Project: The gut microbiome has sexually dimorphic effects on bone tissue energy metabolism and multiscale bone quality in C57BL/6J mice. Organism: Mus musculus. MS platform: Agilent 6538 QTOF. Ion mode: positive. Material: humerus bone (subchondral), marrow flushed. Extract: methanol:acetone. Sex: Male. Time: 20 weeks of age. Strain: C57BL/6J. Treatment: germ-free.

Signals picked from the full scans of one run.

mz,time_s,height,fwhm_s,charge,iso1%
102.127,11,3.0e5,41,-,-
136.110,12,4.1e4,41,-,-
226.948,12,3.3e4,37,1,4
158.959,12,2.0e4,40,-,-
122.095,14,1.6e5,41,-,-
103.952,14,8.6e4,40,1,3
124.086,14,5.9e4,40,1,10
103.127,15,2.3e4,40,-,-
150.123,15,1.8e4,40,-,-
100.109,18,3.1e4,41,1,10
294.932,19,1.3e4,39,-,-
123.088,42,8.8e4,41,-,-
471.099,49,1.2e5,7,1,22
815.331,49,7.7e4,5,-,-
817.328,49,6.2e4,5,-,-
439.127,49,4.1e4,4,-,-
847.296,49,2.7e4,4,1,53
441.126,49,2.5e4,4,1,21
819.328,49,1.5e4,7,-,-
475.093,49,1.5e4,7,-,-
659.281,51,3.1e4,5,-,-
172.112,51,2.5e4,5,-,-
682.358,51,1.7e4,5,-,-
553.251,51,1.3e4,5,-,-
565.324,55,8.1e4,4,-,-
326.373,55,4.6e4,5,-,-
324.241,56,3.2e5,7,-,-
361.229,56,1.2e4,5,-,-
851.391,59,2.4e5,8,1,53
639.395,59,1.5e5,8,-,-
625.385,60,1.8e6,5,1,33
577.386,60,1.3e6,5,1,30
604.438,60,1.3e6,7,1,37
533.358,60,1.3e6,5,1,28
556.437,60,1.3e6,7,1,32
560.407,60,1.0e6,18,1,34
537.333,60,9.8e5,5,1,30
468.386,60,9.0e5,7,1,26
489.336,60,8.7e5,5,1,27
460.262,60,6.8e5,11,1,20
445.307,60,6.4e5,5,-,-
437.190,60,6.2e5,14,-,-
493.306,60,5.6e5,5,1,29
415.208,60,5.2e5,5,1,27
372.238,60,4.9e5,5,1,27
516.380,60,4.9e5,14,1,35
576.401,60,4.7e5,7,-,-
582.361,60,4.7e5,5,-,-
528.406,60,4.0e5,5,-,-
401.281,60,3.6e5,5,-,-
513.413,60,3.5e5,7,-,-
424.357,60,3.3e5,8,1,25
130.155,60,2.6e5,5,-,-
532.379,60,2.5e5,5,-,-
484.379,60,2.4e5,5,-,-
358.222,60,2.1e5,5,-,-
472.353,60,2.1e5,11,1,41
449.279,60,1.9e5,5,-,-
438.187,60,1.6e5,14,-,-
380.334,60,1.4e5,7,-,-
119.082,60,1.4e5,5,-,-
619.450,60,9.8e4,7,-,-
103.952,60,9.8e4,4,-,-
530.399,60,7.3e4,11,-,-
648.459,61,1.7e6,5,1,36
600.460,61,1.5e6,5,1,31
669.410,61,9.8e5,7,1,35
620.428,61,6.1e5,7,-,-
581.363,61,5.2e5,10,-,-
124.086,61,4.8e5,10,-,-
572.433,61,4.3e5,5,1,35
662.473,61,2.5e5,8,-,-
683.421,61,2.1e5,7,-,-
245.133,61,2.0e5,8,-,-
692.488,63,1.8e6,7,1,40
664.453,63,6.0e5,8,-,-
706.506,63,2.9e5,8,1,46
289.155,63,2.2e5,10,-,-
622.414,63,2.0e5,8,-,-
488.290,63,1.4e5,11,1,44
672.518,63,8.1e4,7,-,-
644.488,64,1.2e6,8,1,34
616.459,64,4.9e5,7,1,33
102.127,64,3.4e5,14,-,-
122.095,64,2.8e5,11,-,-
312.230,64,1.5e5,11,-,-
708.485,66,4.1e5,12,-,-
750.525,66,2.5e5,10,1,43
727.449,66,1.6e5,10,-,-
722.495,66,1.2e5,8,-,-
764.539,66,5.1e4,5,-,-
736.510,67,1.2e6,10,1,40
713.437,67,6.4e5,11,1,39
709.476,67,2.5e5,8,1,27
729.410,67,6.5e4,5,-,-
665.439,68,3.6e5,7,1,34
628.336,68,4.8e4,10,-,-
688.513,70,8.6e5,10,1,38
660.478,70,3.4e5,12,1,34
681.413,70,4.9e4,7,-,-
716.543,70,3.6e4,5,-,-
575.424,70,3.1e4,5,-,-
192.155,71,5.0e5,22,1,11
174.143,71,2.5e5,23,-,-
772.483,71,3.8e4,5,-,-
794.551,72,1.6e5,11,1,44
514.414,72,3.5e4,5,-,-
134.113,72,3.1e4,20,-,-
780.536,74,5.7e5,12,1,41
540.442,74,3.5e4,10,-,-
759.470,74,3.4e4,5,-,-
595.374,74,3.3e4,7,-,-
632.467,74,2.9e4,7,-,-
618.446,75,1.6e5,10,-,-
590.420,75,3.5e4,8,-,-
116.102,75,2.6e4,11,-,-
558.441,76,5.8e4,10,-,-
529.406,76,5.2e4,11,-,-
732.542,78,5.4e5,10,1,41
356.256,78,7.7e4,15,-,-
676.493,78,3.9e4,5,-,-
725.433,78,3.1e4,7,-,-
648.459,79,1.8e6,8,1,35
662.473,79,2.8e5,10,1,39
838.573,79,9.3e4,11,1,48
634.445,79,7.1e4,10,-,-
600.460,81,1.0e6,10,-,-
625.385,81,5.1e5,8,1,34
620.428,81,4.8e5,10,-,-
572.433,81,2.9e5,8,1,33
824.562,81,2.4e5,10,1,44
602.464,81,6.8e4,8,-,-
641.358,81,5.3e4,8,-,-
810.551,81,3.8e4,14,-,-
628.493,81,3.2e4,7,-,-
577.386,82,3.3e5,7,1,30
720.515,82,2.9e4,5,-,-
776.568,83,1.7e5,19,1,46
437.183,83,7.5e4,16,-,-
664.453,85,6.1e5,10,-,-
683.421,85,1.8e5,8,1,37
678.466,85,1.1e5,10,1,43
685.386,85,7.5e4,10,-,-
669.410,86,1.1e6,10,1,35
616.459,86,3.9e5,10,1,33
214.136,86,1.7e5,98,-,-
637.383,86,4.7e4,8,-,-
275.141,86,3.5e4,5,-,-
321.123,86,3.3e4,19,-,-
303.135,86,3.0e4,14,-,-
628.336,86,2.6e4,14,-,-
621.408,87,6.9e5,8,1,32
748.536,87,1.3e5,38,1,44
333.182,87,6.6e4,11,-,-
319.132,87,3.1e4,23,-,-
769.461,87,2.4e4,31,-,-
289.036,89,3.0e4,15,-,-
727.449,90,2.7e5,11,1,40
722.495,90,9.9e4,14,1,42
319.169,90,3.4e4,15,-,-
690.513,90,2.4e4,11,-,-
854.570,90,1.9e4,11,-,-
713.437,91,1.3e6,11,1,39
708.476,91,4.5e5,11,-,-
729.410,91,6.4e4,12,1,39
174.010,91,5.7e4,25,-,-
665.439,94,8.5e5,11,1,35
660.478,94,3.4e5,15,1,31
840.558,94,4.5e4,34,-,-
681.413,94,4.0e4,15,-,-
363.155,96,2.5e4,31,-,-
391.188,96,2.4e4,14,-,-
766.521,98,7.0e4,16,1,44
465.222,98,2.3e4,11,-,-
785.490,98,2.1e4,7,-,-
771.478,100,2.7e5,12,1,42
792.562,100,7.5e4,26,1,48
773.440,100,3.8e4,14,1,53
821.589,100,2.8e4,35,-,-
782.539,100,2.5e4,16,-,-
813.485,100,1.5e4,12,-,-
757.458,101,1.1e6,14,1,42
752.509,101,2.8e5,16,-,-
773.431,101,3.8e4,10,1,52
173.076,101,3.2e4,23,-,-
825.451,101,1.6e4,5,-,-
537.333,102,1.1e4,12,-,-
709.458,104,8.6e5,11,1,37
704.511,104,2.6e5,16,1,38
725.433,104,3.1e4,20,-,-
135.001,104,2.5e4,33,-,-
734.548,104,1.7e4,5,-,-
777.450,105,1.6e4,7,-,-
435.215,106,2.0e4,16,-,-
217.097,108,9.0e5,19,1,10
838.583,109,2.8e4,30,1,54
509.252,109,2.1e4,19,-,-
811.552,109,1.9e4,14,-,-
884.586,109,1.8e4,16,-,-
737.492,109,1.5e4,7,-,-
815.500,110,2.0e5,15,1,47
796.533,110,1.2e5,22,-,-
801.487,112,7.4e5,14,1,43
817.457,112,2.0e4,18,-,-
854.570,112,1.2e4,15,-,-
826.571,113,1.3e4,10,-,-
753.492,115,8.0e5,15,1,40
197.001,115,8.7e4,18,-,-
836.580,115,3.4e4,19,1,50
407.217,115,1.2e4,11,-,-
218.982,116,4.3e4,18,-,-
239.142,116,3.8e4,14,-,-
388.235,116,1.8e4,8,-,-
203.011,116,1.7e4,19,-,-
123.054,117,9.2e4,11,-,-
864.614,117,4.2e4,12,1,50
284.203,117,3.2e4,14,-,-
407.182,117,2.9e4,22,-,-
479.241,117,1.6e4,8,-,-
138.101,119,9.5e4,8,-,-
820.592,119,5.4e4,42,-,-
553.275,119,1.6e4,15,-,-
912.614,119,1.4e4,18,-,-
261.128,120,2.3e6,19,1,11
859.529,120,1.7e5,12,1,45
868.586,120,4.3e4,14,1,55
882.602,120,2.1e4,11,-,-
873.544,120,1.2e4,5,-,-
102.088,121,7.9e4,74,-,-
441.257,121,3.6e4,10,-,-
152.115,121,1.2e4,12,-,-
124.082,123,9.5e5,8,-,-
845.516,123,4.3e5,14,1,45
434.250,123,8.4e4,10,2,50
326.373,123,2.1e4,15,-,-
486.287,123,1.4e4,7,-,-
298.340,124,2.6e4,18,-,-
270.311,124,1.9e4,14,-,-
110.031,124,1.9e4,18,-,-
797.515,125,5.3e5,34,1,42
410.248,125,1.2e5,12,1,12
410.755,125,5.3e4,12,2,28
332.325,125,5.3e4,18,1,25
304.292,125,4.7e4,22,-,-
153.039,125,4.5e4,19,-,-
340.349,127,1.9e4,20,-,-
328.230,128,2.6e4,14,-,-
324.241,130,2.6e5,25,1,24
296.205,130,3.5e4,29,-,-
107.965,131,1.2e5,30,-,-
120.101,131,3.1e4,22,-,-
305.300,131,2.2e4,8,-,-
260.925,131,1.9e4,27,-,-
277.917,131,1.8e4,11,-,-
345.902,131,1.8e4,22,-,-
116.106,131,1.4e4,10,-,-
258.275,131,1.3e4,12,-,-
430.880,131,1.1e4,8,-,-
498.868,131,1.1e4,7,-,-
372.238,132,2.9e5,25,1,28
358.222,132,2.2e5,25,1,26
903.555,132,9.9e4,19,1,52
463.274,132,7.4e4,16,2,53
192.941,132,1.6e4,10,-,-
123.135,132,1.2e4,8,-,-
104.229,132,1.2e4,15,-,-
889.538,134,2.1e5,14,1,44
456.264,134,1.5e5,18,2,53
344.209,134,7.3e4,27,1,30
104.222,134,1.3e4,8,-,-
230.245,135,2.6e4,26,-,-
203.046,135,2.2e4,18,-,-
104.246,135,1.1e4,11,-,-
305.154,136,1.7e6,16,1,13
841.536,136,4.0e5,29,1,45
432.267,136,2.9e5,25,2,50
206.170,136,1.6e4,5,-,-
857.511,138,3.0e4,7,-,-
991.602,138,2.4e4,46,1,52
836.580,138,1.4e4,7,-,-
104.990,138,1.3e4,7,-,-
330.192,138,1.3e4,15,-,-
243.936,139,4.2e4,38,-,-
137.106,139,2.5e4,101,-,-
315.156,142,5.4e4,26,1,24
977.593,142,2.4e4,26,1,59
495.231,142,1.1e4,8,-,-
349.176,143,1.5e6,15,-,-
350.184,143,2.1e5,15,-,-
485.282,143,1.2e5,12,2,51
947.577,143,6.1e4,16,1,48
351.180,143,3.5e4,15,-,-
478.275,145,1.5e5,16,2,47
933.562,145,7.8e4,30,1,51
212.140,145,1.1e4,11,-,-
929.592,146,1.0e5,25,1,50
486.264,146,2.3e4,7,2,45
885.567,147,2.0e5,27,1,47
949.537,147,1.7e4,10,-,-
454.276,149,4.1e5,25,2,48
451.796,149,2.9e4,12,2,49
123.939,149,1.7e4,14,-,-
880.609,149,1.6e4,10,-,-
901.538,150,7.4e4,10,1,48
462.264,150,6.9e4,10,2,49
327.197,150,2.0e4,14,-,-
123.088,151,5.2e5,71,-,-
365.153,151,1.8e5,11,1,15
104.246,153,1.3e4,14,-,-
226.948,154,3.4e4,22,-,-
385.171,154,2.2e4,26,-,-
507.802,155,5.9e4,10,-,-
156.135,155,3.7e4,57,-,-
1007.582,155,2.3e4,8,1,52
504.820,155,1.8e4,10,-,-
259.909,155,1.1e4,10,-,-
500.290,157,1.1e5,15,2,56
515.282,157,5.7e4,10,2,54
395.208,157,3.4e4,12,-,-
116.106,157,2.4e4,8,-,-
509.276,157,1.7e4,8,-,-
416.278,157,1.6e4,12,-,-
507.128,157,1.3e4,12,-,-
508.280,158,6.4e4,10,2,49
993.567,158,3.0e4,10,1,55
497.812,158,1.8e4,10,-,-
234.976,158,1.4e4,11,-,-
242.922,158,1.4e4,14,-,-
439.141,160,2.2e4,37,-,-
481.795,160,1.7e4,8,-,-
106.108,160,1.1e4,18,-,-
393.206,161,9.8e5,14,1,18
476.292,161,4.1e5,23,2,52
484.279,161,2.6e5,11,2,47
945.565,161,1.2e5,11,1,51
473.813,161,6.0e4,14,2,50
492.264,161,5.2e4,10,2,47
388.249,161,3.5e4,14,-,-
371.219,161,2.3e4,14,-,-
485.781,161,2.2e4,11,-,-
409.178,162,5.6e5,14,1,18
116.102,162,2.6e4,11,-,-
202.987,162,2.0e4,11,-,-
104.268,162,1.2e4,14,-,-
103.952,164,1.1e5,56,-,-
192.213,164,1.4e4,27,-,-
181.007,165,5.0e4,15,-,-
105.951,165,5.0e4,79,-,-
175.150,165,2.5e4,56,-,-
313.048,165,1.9e4,12,-,-
262.196,165,1.3e4,12,-,-
104.104,166,3.9e6,48,1,5
120.097,166,4.5e4,68,-,-
162.109,166,1.7e4,23,-,-
218.962,166,1.4e4,10,-,-
162.123,166,1.2e4,14,-,-
250.196,168,2.9e4,19,-,-
551.828,168,2.1e4,12,-,-
206.170,168,2.1e4,18,-,-
1051.603,168,1.4e4,10,-,-
137.041,169,1.7e5,22,1,7
529.310,169,7.8e4,23,2,54
537.293,169,7.0e4,16,2,53
196.982,169,1.9e4,12,-,-
526.833,169,1.6e4,23,-,-
110.031,169,1.2e4,15,-,-
530.287,170,5.7e4,10,2,60
522.300,170,5.3e4,23,2,59
291.062,170,2.4e4,22,-,-
1037.586,170,1.2e4,8,-,-
506.290,173,3.5e5,20,2,50
498.301,173,3.0e5,22,2,48
514.272,173,1.1e5,16,2,57
515.779,173,1.5e4,7,-,-
453.201,175,7.3e5,14,1,19
514.280,175,1.1e5,12,2,55
989.592,175,8.5e4,22,1,50
495.827,175,6.7e4,22,2,51
973.618,175,5.0e4,22,1,52
503.813,175,4.5e4,10,2,51
525.827,175,3.5e4,19,2,53
139.910,175,3.1e4,11,-,-
118.120,175,2.3e4,120,-,-
123.939,175,2.0e4,12,-,-
415.250,175,1.1e4,8,-,-
437.227,176,7.5e5,14,1,19
432.274,176,4.5e4,15,-,-
282.043,176,1.9e4,8,-,-
112.046,177,4.5e4,14,-,-
266.068,177,3.3e4,12,-,-
159.025,179,2.8e4,23,-,-
559.312,180,5.6e4,22,2,60
560.308,180,2.1e4,19,-,-
567.294,180,2.0e4,19,2,58
124.082,181,1.5e6,25,1,8
152.115,181,2.3e4,27,-,-
139.100,181,1.6e4,15,-,-
403.101,181,1.4e4,11,-,-
548.842,181,1.4e4,19,-,-
138.101,183,1.6e5,16,-,-
